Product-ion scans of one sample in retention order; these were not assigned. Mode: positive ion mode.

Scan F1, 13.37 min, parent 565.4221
    164.9205, 22
    165.1231, 37
    172.9088, 22
    173.0916, 192
    174.1004, 42
    243.0025, 25
    257.1711, 22
    258.1586, 235
    259.1630, 47
    264.2736, 22
    265.2682, 35
    274.1971, 22
    282.2728, 34
    283.2770, 35
    297.1775, 35
    300.2815, 25
    307.2559, 29
    309.3244, 29
    310.3062, 65
    328.2068, 25
    330.2499, 216
    331.2500, 37
    421.4016, 25
    509.3813, 24
    547.5107, 22
    563.4161, 62
    563.4953, 52
    565.4244, 1000

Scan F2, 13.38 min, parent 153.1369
    111.0665, 73
    153.1366, 1000

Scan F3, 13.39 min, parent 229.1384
    118.9567, 64
    119.9683, 80
    121.9685, 100
    133.0976, 100
    148.0894, 80
    155.0618, 108
    163.9652, 88
    185.1262, 88
    186.9788, 116
    206.9810, 88
    229.1375, 1000

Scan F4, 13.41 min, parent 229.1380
    131.0889, 121
    145.9535, 107
    149.0695, 246
    163.9559, 51
    180.9818, 107
    189.1161, 107
    227.0141, 84
    229.1364, 1000

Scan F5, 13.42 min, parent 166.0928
    83.0593, 75
    123.0912, 204
    124.0856, 64
    125.0900, 79
    126.1204, 93
    148.0866, 207
    149.0836, 107
    166.0949, 1000

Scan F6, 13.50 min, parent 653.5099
    172.0130, 24
    259.1597, 28
    289.1754, 49
    330.2383, 23
    344.2306, 105
    345.2276, 42
    346.2451, 142
    347.2502, 26
    413.2826, 28
    593.5388, 36
    605.5094, 31
    650.4796, 31
    650.5505, 36
    651.4102, 53
    651.4948, 571
    653.5129, 1000

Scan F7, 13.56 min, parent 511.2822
    85.0863, 43
    142.9355, 1000
    144.9391, 95
    251.1160, 45
    252.2224, 81
    311.9457, 58
    372.7967, 43
    426.3185, 67
    452.3846, 45
    468.3676, 45
    509.2428, 50
    509.5057, 56
    511.2758, 299

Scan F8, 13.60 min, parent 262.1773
    120.0870, 86
    161.0904, 66
    189.0832, 52
    233.8987, 55
    245.2342, 73
    262.1752, 1000

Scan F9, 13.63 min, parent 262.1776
    128.0625, 49
    146.0784, 116
    174.0647, 125
    189.0921, 192
    205.1258, 71
    218.0690, 76
    219.9656, 98
    220.8756, 54
    256.8874, 71
    262.1787, 1000

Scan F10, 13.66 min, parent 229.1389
    142.0040, 69
    148.0935, 112
    158.9640, 86
    181.9612, 59
    186.9771, 82
    199.1019, 82
    211.1279, 128
    229.1394, 1000

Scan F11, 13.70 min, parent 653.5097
    275.1566, 22
    344.2267, 62
    345.2248, 22
    346.2494, 71
    347.2495, 38
    651.4988, 543
    653.5131, 1000

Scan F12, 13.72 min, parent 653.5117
    193.1192, 34
    205.1506, 18
    234.1587, 20
    248.1840, 36
    256.1040, 21
    260.2023, 18
    273.1493, 20
    291.1965, 22
    301.1713, 22
    307.2628, 55
    330.2567, 35
    331.2786, 19
    332.2685, 22
    344.2390, 102
    345.2380, 59
    346.2128, 17
    346.2422, 63
    346.2819, 20
    347.2539, 67
    348.2688, 48
    349.2687, 29
    606.4941, 22
    608.4216, 20
    609.3081, 19
    609.4210, 30
    639.6227, 22
    651.4969, 367
    653.5123, 1000

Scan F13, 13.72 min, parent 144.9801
    121.9638, 1000
    123.9627, 43
    131.9628, 328
    144.9818, 672

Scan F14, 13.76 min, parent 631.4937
    250.0578, 55
    267.1314, 69
    306.1244, 134
    324.2004, 92
    362.1865, 181
    418.2487, 325
    419.2552, 55
    474.3109, 400
    475.3167, 117
    530.3735, 439
    531.3777, 183
    586.4366, 1000
    587.4390, 466
    588.4422, 88
    628.5117, 53
    629.5082, 185

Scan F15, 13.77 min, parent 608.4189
    101.0696, 5
    265.2198, 6
    388.1221, 7
    565.2612, 12
    566.2786, 10
    580.4218, 5
    587.5077, 6
    588.5097, 5
    590.5430, 5
    604.1630, 5
    605.4269, 11
    606.3152, 9
    606.4394, 16
    608.4188, 1000

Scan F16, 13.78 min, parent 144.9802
    121.9640, 1000
    123.9610, 235
    131.9597, 317
    133.9593, 65
    144.9782, 516

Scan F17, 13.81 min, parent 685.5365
    101.0675, 77
    114.0684, 31
    135.1134, 31
    139.1113, 32
    178.0787, 27
    216.0312, 27
    241.1176, 25
    261.1754, 34
    263.1592, 58
    265.2529, 31
    284.1316, 34
    324.2080, 24
    333.2865, 38
    340.2925, 23
    403.2875, 37
    445.3572, 30
    485.3911, 37
    519.7285, 33
    560.5093, 50
    604.8364, 24
    631.4515, 62
    639.5233, 23
    641.4459, 25
    682.5222, 38
    682.6322, 25
    682.9807, 29
    683.5230, 139
    685.5392, 1000

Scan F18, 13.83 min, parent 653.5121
    89.1264, 13
    177.1196, 19
    193.1295, 10
    194.1223, 13
    233.1541, 12
    247.1641, 20
    259.2067, 16
    275.1632, 13
    289.1786, 42
    290.1758, 11
    291.1796, 11
    307.2576, 11
    332.2678, 11
    342.2148, 16
    344.2325, 24
    345.2323, 28
    346.2482, 84
    347.2405, 16
    348.2634, 21
    375.8804, 12
    521.5329, 19
    565.6599, 11
    615.5404, 13
    650.4517, 10
    651.4184, 10
    651.4968, 104
    651.5697, 19
    653.5112, 1000

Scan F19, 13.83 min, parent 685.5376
    120.9615, 19
    131.0838, 21
    214.0510, 19
    248.1667, 26
    253.2699, 19
    301.2962, 24
    305.2479, 21
    326.2638, 24
    345.2356, 27
    365.7548, 20
    379.2646, 26
    538.3621, 22
    547.4714, 19
    549.4869, 22
    560.4924, 65
    561.5130, 19
    572.4963, 20
    575.5429, 25
    592.7375, 19
    611.7276, 19
    642.4093, 19
    649.5511, 26
    681.5601, 20
    682.5358, 67
    683.1682, 19
    683.4510, 21
    683.5204, 137
    685.5369, 1000

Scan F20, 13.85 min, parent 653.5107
    180.1092, 14
    189.1236, 22
    193.1161, 7
    205.1567, 11
    208.1405, 7
    220.1377, 9
    233.1527, 10
    247.1651, 43
    259.2013, 8
    261.1470, 10
    275.1618, 18
    277.1700, 8
    289.1821, 13
    307.2585, 15
    309.2799, 11
    330.2521, 11
    342.2200, 10
    344.2273, 15
    346.2461, 91
    347.2457, 21
    348.2604, 12
    443.3996, 9
    477.1391, 8
    615.5450, 9
    633.5272, 11
    645.3425, 8
    651.4992, 77
    653.5114, 1000

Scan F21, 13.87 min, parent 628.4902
    119.0869, 57
    307.2622, 92
    322.2368, 47
    324.1983, 143
    498.2837, 47
    560.4996, 1000
    561.5052, 484
    562.5042, 106
    609.5508, 44
    618.1669, 42
    625.3972, 86
    625.4795, 47

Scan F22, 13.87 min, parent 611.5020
    123.1161, 22
    137.1297, 24
    168.1017, 27
    223.1249, 25
    263.1569, 48
    264.2604, 30
    282.2808, 30
    299.2295, 25
    300.2620, 20
    303.2246, 22
    309.2887, 23
    314.2648, 20
    326.2650, 37
    328.3487, 22
    330.2536, 21
    355.2827, 25
    369.1895, 26
    370.2298, 20
    511.4185, 75
    527.5020, 26
    599.4714, 28
    608.4142, 42
    608.4977, 42
    608.5746, 22
    609.3513, 25
    609.4813, 219
    609.5298, 32
    611.5027, 1000

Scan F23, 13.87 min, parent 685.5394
    101.0765, 29
    102.1280, 23
    223.1320, 18
    265.2567, 37
    275.1638, 22
    277.1772, 19
    284.2463, 19
    288.2044, 20
    330.2466, 25
    337.2896, 42
    345.2296, 18
    361.3643, 34
    436.0845, 20
    489.9714, 21
    500.4571, 19
    546.4008, 23
    547.5099, 19
    560.4936, 52
    562.7902, 27
    596.4571, 20
    631.4847, 23
    653.3884, 20
    664.6417, 19
    682.4233, 22
    682.5262, 45
    683.4206, 29
    683.5261, 121
    685.5385, 1000

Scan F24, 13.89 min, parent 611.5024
    119.0803, 26
    125.0921, 18
    161.1327, 16
    181.1033, 25
    186.0494, 16
    221.1947, 22
    263.1642, 73
    263.2088, 23
    264.1627, 20
    264.2777, 21
    273.9753, 19
    300.3066, 20
    309.3165, 19
    330.2422, 43
    344.2708, 22
    347.2967, 29
    399.2838, 24
    456.2894, 23
    549.4819, 18
    555.4422, 19
    569.5507, 20
    576.5502, 17
    608.4258, 47
    608.5530, 17
    609.3156, 34
    609.4234, 32
    609.4883, 230
    611.4995, 1000

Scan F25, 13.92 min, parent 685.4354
    161.1252, 9
    179.1261, 9
    195.0206, 9
    226.7853, 11
    307.2671, 9
    329.1792, 12
    339.2798, 10
    350.2638, 13
    386.9841, 11
    485.3908, 9
    536.2609, 8
    553.3313, 9
    608.1820, 15
    628.4951, 10
    643.3858, 14
    651.4267, 9
    660.8046, 14
    665.4760, 17
    665.5612, 9
    676.6207, 8
    681.5643, 8
    682.5482, 19
    683.3630, 9
    683.4218, 13
    683.5084, 52
    683.6112, 8
    685.4349, 1000

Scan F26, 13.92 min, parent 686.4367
    101.0700, 27
    203.1245, 20
    263.1603, 41
    265.1183, 20
    289.1642, 22
    295.1494, 30
    305.1659, 24
    313.1981, 20
    331.2958, 37
    339.2867, 22
    417.3751, 23
    431.0154, 18
    434.2922, 31
    556.4179, 27
    560.5018, 21
    589.3152, 18
    615.0027, 24
    634.8674, 22
    665.7206, 24
    669.8345, 22
    672.1940, 30
    682.5314, 31
    683.4476, 54
    683.5288, 61
    684.5280, 49
    684.6335, 20
    684.8442, 22
    686.4380, 1000

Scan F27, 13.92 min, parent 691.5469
    101.0669, 23
    193.0839, 22
    208.1087, 22
    263.1885, 25
    267.8392, 31
    279.2758, 19
    282.2758, 21
    330.2502, 35
    353.2648, 39
    433.2538, 28
    479.2699, 31
    556.4546, 20
    590.8266, 22
    632.4583, 40
    635.5161, 27
    648.4827, 24
    654.9550, 20
    657.4882, 25
    658.4915, 50
    687.5702, 40
    688.3842, 34
    688.4643, 39
    688.5546, 96
    688.9775, 26
    689.2811, 52
    689.4279, 38
    689.5399, 139
    691.5483, 1000

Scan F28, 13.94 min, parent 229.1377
    129.9621, 56
    135.0997, 79
    145.9406, 81
    147.0945, 84
    153.0424, 34
    160.0302, 31
    171.0521, 62
    171.9816, 110
    186.9765, 90
    189.1103, 138
    212.2165, 65
    217.0023, 34
    229.1371, 1000

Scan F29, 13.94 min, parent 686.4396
    182.1263, 26
    186.1251, 21
    239.2339, 22
    267.1368, 22
    290.1391, 30
    345.2354, 25
    390.7065, 20
    400.3731, 20
    441.4221, 23
    445.3750, 32
    462.3724, 25
    481.3460, 19
    485.3916, 26
    530.0062, 28
    561.4484, 20
    629.4550, 22
    644.4268, 21
    654.4887, 24
    659.2858, 21
    665.5585, 21
    673.5728, 19
    678.4841, 21
    683.4747, 49
    683.5216, 71
    684.4814, 33
    684.5229, 36
    684.5625, 33
    686.4404, 1000

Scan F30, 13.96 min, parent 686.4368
    101.0709, 72
    181.1152, 35
    201.1510, 39
    225.1080, 33
    267.1292, 61
    305.1168, 30
    311.2656, 39
    317.2435, 32
    381.3156, 40
    432.2395, 46
    458.4684, 36
    548.4350, 30
    561.8669, 41
    566.5042, 64
    587.4592, 40
    592.4905, 32
    626.5696, 41
    629.5021, 36
    631.4674, 108
    640.5502, 30
    682.5433, 30
    683.3580, 76
    683.5076, 197
    683.6497, 33
    684.4459, 40
    684.4985, 70
    684.5808, 77
    686.4446, 1000

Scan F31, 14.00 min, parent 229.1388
    119.9753, 58
    145.9494, 196
    148.0862, 46
    161.0170, 73
    201.0865, 43
    229.1374, 1000

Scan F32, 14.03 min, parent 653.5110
    149.0937, 7
    189.1175, 7
    194.1271, 17
    233.1526, 12
    236.1343, 7
    237.1393, 6
    247.1657, 18
    259.1967, 6
    275.1613, 25
    276.1599, 8
    289.1738, 28
    307.2595, 8
    308.2643, 6
    345.2384, 7
    346.2451, 48
    347.2516, 13
    348.2533, 7
    587.4757, 7
    651.5031, 20
    653.5118, 1000

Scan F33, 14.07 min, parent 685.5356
    101.0705, 23
    109.0984, 40
    127.0343, 25
    184.0759, 20
    200.0782, 31
    229.1387, 23
    269.2014, 35
    279.2319, 21
    369.1947, 26
    389.3417, 23
    459.3691, 22
    467.4520, 32
    489.4185, 36
    499.4310, 23
    545.4178, 22
    581.7068, 29
    608.7164, 41
    616.5310, 25
    666.5659, 23
    667.7198, 22
    681.5416, 90
    682.4640, 34
    682.5066, 41
    682.5506, 164
    683.4697, 65
    683.5321, 132
    683.6333, 23
    685.5364, 1000

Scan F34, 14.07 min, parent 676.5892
    121.0982, 64
    123.1159, 103
    125.0986, 56
    138.1134, 66
    140.1450, 56
    151.1278, 66
    152.0699, 62
    174.1422, 60
    175.1403, 64
    179.1020, 81
    299.2541, 101
    307.2542, 149
    330.2404, 62
    350.1516, 75
    417.3777, 79
    537.4868, 389
    538.5096, 79
    540.5004, 81
    585.4966, 62
    606.9672, 64
    607.4585, 106
    614.5206, 68
    615.5457, 75
    672.5172, 70
    673.5333, 777
    674.4847, 87
    674.5434, 561
    676.5900, 1000

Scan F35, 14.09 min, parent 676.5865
    120.0786, 160
    125.1311, 91
    163.1449, 72
    191.1748, 101
    207.2105, 82
    250.1541, 101
    266.2820, 97
    282.2878, 101
    300.2576, 76
    304.1938, 76
    307.2620, 286
    424.3089, 176
    537.4971, 384
    538.4874, 248
    607.4603, 204
    607.5669, 113
    614.5504, 82
    615.5397, 94
    619.4796, 76
    631.4916, 129
    631.5358, 267
    632.5391, 110
    672.7971, 110
    673.4506, 123
    673.5406, 1000
    674.4062, 82
    674.5390, 604
    676.5859, 921

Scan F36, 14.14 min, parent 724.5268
    91.0524, 80
    129.0544, 95
    175.1439, 98
    307.1004, 71
    330.2760, 164
    361.2729, 896
    362.2798, 102
    364.2593, 541
    438.2971, 78
    484.2724, 211
    542.4966, 171
    583.5067, 273
    585.4922, 69
    587.4598, 177
    588.4728, 188
    641.5916, 95
    653.4806, 89
    653.5353, 80
    664.1585, 86
    666.4713, 186
    667.4763, 71
    685.4428, 82
    721.4525, 71
    721.5504, 75
    722.4441, 106
    722.4884, 237
    722.5790, 75
    724.5316, 1000

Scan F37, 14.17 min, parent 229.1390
    118.9613, 90
    186.9621, 87
    186.9789, 76
    189.1128, 157
    229.1384, 1000

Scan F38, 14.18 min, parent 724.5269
    119.0807, 177
    145.1023, 146
    146.9808, 122
    187.1431, 128
    197.1174, 111
    203.1515, 115
    203.1786, 149
    266.2785, 215
    275.0625, 111
    361.2749, 788
    362.2802, 312
    364.2618, 562
    365.2599, 167
    484.2749, 142
    542.4835, 264
    583.5235, 188
    584.5104, 163
    587.4655, 396
    653.5284, 118
    655.5238, 115
    657.4795, 118
    666.4855, 118
    685.4453, 132
    721.5247, 219
    722.4471, 167
    722.5343, 139
    722.5900, 142
    724.5341, 1000

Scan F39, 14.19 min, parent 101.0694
    100.1128, 49
    101.0701, 1000

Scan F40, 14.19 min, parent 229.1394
    119.9719, 76
    131.0560, 91
    137.1281, 80
    141.9802, 87
    145.9437, 51
    148.0876, 73
    149.0838, 135
    161.1004, 65
    163.9641, 65
    171.1113, 73
    229.1415, 1000

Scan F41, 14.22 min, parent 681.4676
    90.9761, 124
    183.0620, 54
    220.1408, 46
    253.0741, 71
    296.2720, 50
    307.2628, 54
    345.2292, 52
    537.4906, 89
    613.4796, 1000
    614.4845, 553
    614.6962, 47
    615.4856, 96
    615.5408, 49
    678.4021, 94
    678.5941, 74
    679.4088, 40
    679.4684, 50
    679.5427, 394

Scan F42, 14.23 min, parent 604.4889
    188.9968, 26
    201.1508, 15
    261.2025, 20
    264.2533, 21
    282.2818, 22
    291.2198, 25
    293.2639, 35
    337.2811, 12
    348.2250, 17
    349.3090, 25
    405.3671, 25
    439.3326, 20
    475.3803, 23
    501.4076, 22
    521.2806, 23
    531.7844, 46
    541.4472, 23
    556.3987, 29
    562.5141, 13
    565.8716, 16
    571.3201, 20
    572.4053, 17
    573.5266, 14
    575.3611, 18
    601.4508, 51
    601.5292, 33
    602.8307, 18
    604.4888, 1000

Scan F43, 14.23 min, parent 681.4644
    537.3641, 63
    537.4868, 197
    613.4780, 1000
    614.4759, 314
    615.4829, 44
    678.6155, 43
    679.5239, 335

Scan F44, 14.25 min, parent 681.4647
    109.1135, 58
    180.1091, 45
    191.1442, 47
    263.2224, 45
    289.2508, 63
    321.2674, 58
    346.2505, 49
    357.2839, 45
    532.1381, 56
    537.4751, 130
    569.4467, 42
    596.9474, 47
    613.4797, 1000
    614.3882, 72
    614.4819, 306
    615.4885, 111
    615.5388, 49
    616.5495, 42
    617.5648, 60
    678.4085, 56
    678.5999, 87
    679.3716, 45
    679.5266, 448
    679.6208, 49
    681.4625, 94

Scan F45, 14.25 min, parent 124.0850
    123.0913, 106
    123.9605, 16
    124.0361, 17
    124.0473, 21
    124.0858, 1000

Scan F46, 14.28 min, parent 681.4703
    90.9746, 78
    314.2680, 49
    537.4848, 121
    538.4995, 110
    560.7382, 59
    613.4794, 1000
    614.4794, 473
    615.4985, 98
    678.4150, 81
    678.5007, 68
    678.5929, 68
    679.5377, 265

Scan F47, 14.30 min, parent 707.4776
    80.9526, 67
    119.0851, 45
    149.0912, 49
    184.0724, 546
    185.0762, 97
    224.0078, 44
    299.2567, 42
    449.3156, 54
    563.4968, 57
    564.4272, 49
    565.5264, 44
    605.6683, 55
    639.4968, 1000
    640.4997, 362
    641.4896, 70
    642.5173, 50
    703.4963, 49
    704.5291, 146
    704.5981, 106
    705.4494, 70
    705.5479, 151

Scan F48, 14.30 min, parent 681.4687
    112.1171, 51
    201.1239, 61
    215.1843, 63
    299.2098, 43
    309.2812, 77
    324.3414, 51
    345.2290, 51
    361.3018, 51
    369.1996, 57
    536.2654, 43
    537.0756, 49
    537.4976, 295
    538.4995, 124
    613.3829, 49
    613.4833, 1000
    613.5533, 96
    614.4883, 295
    615.4818, 112
    616.5500, 45
    617.5129, 134
    660.9561, 49
    665.9781, 65
    678.4331, 88
    678.4897, 51
    678.5257, 49
    678.5895, 110
    679.5134, 159
    679.5720, 173

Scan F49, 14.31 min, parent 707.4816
    90.9761, 50
    184.0694, 217
    303.2452, 45
    639.4976, 1000
    640.4976, 359
    641.5131, 53
    704.5820, 145
    705.5369, 164
    705.5742, 100
    707.4858, 61

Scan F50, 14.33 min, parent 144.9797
    104.0432, 49
    121.9640, 1000
    123.9647, 141
    131.9589, 155
    133.9817, 62
    144.9797, 637

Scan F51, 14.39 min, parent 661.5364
    173.1330, 34
    263.1588, 75
    279.0861, 32
    306.2645, 41
    320.1534, 32
    324.2006, 41
    333.2862, 33
    399.9442, 42
    421.3654, 128
    527.4846, 40
    561.4471, 35
    573.5254, 51
    602.3030, 35
    619.2285, 41
    657.5400, 78
    658.4602, 38
    658.5453, 708
    659.5480, 221
    661.5378, 1000

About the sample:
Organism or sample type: Mus musculus
Acquired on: maXis
Preparation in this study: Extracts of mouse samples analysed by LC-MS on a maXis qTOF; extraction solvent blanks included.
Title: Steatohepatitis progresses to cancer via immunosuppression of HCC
